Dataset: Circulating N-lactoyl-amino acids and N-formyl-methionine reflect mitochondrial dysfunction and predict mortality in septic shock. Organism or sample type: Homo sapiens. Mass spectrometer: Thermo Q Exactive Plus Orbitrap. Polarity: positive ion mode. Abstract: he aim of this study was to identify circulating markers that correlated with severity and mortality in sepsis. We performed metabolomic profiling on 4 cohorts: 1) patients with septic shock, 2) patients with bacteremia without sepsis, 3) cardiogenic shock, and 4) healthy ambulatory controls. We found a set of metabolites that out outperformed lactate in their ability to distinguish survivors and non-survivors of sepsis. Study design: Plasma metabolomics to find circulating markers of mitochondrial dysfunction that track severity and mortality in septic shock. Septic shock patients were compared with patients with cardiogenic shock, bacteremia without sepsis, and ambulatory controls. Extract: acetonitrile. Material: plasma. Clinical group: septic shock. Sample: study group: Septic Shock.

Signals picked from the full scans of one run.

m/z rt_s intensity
124.087 84 1.2e8
87.092 86 3.4e6
88.076 86 2.8e6
308.176 87 2.7e7
107.070 87 5.3e6
144.982 87 3.9e6
146.980 87 1.8e6
163.133 88 3.8e7
232.028 88 1.7e7
180.159 88 4.5e6
249.054 88 3.1e6
806.569 89 5.5e7
808.584 89 3.9e7
834.600 89 1.7e7
794.605 89 1.1e7
86.950 89 7.5e6
766.574 89 7.0e6
792.590 89 4.0e6
832.585 89 3.5e6
89.617 89 3.0e6
84.283 89 2.2e6
820.620 89 1.7e6
89.841 89 1.7e6
86.949 89 1.6e6
818.605 89 1.5e6
782.570 90 1.6e8
810.600 90 6.1e7
780.554 90 1.6e7
768.590 90 7.6e6
87.062 90 4.4e6
796.584 90 1.9e6
84.507 90 1.6e6
784.584 91 7.5e7
84.395 91 8.7e6
87.398 91 4.1e6
87.174 91 3.3e6
84.619 91 1.9e6
742.574 91 1.6e6
756.554 93 9.4e6
772.584 93 3.4e6
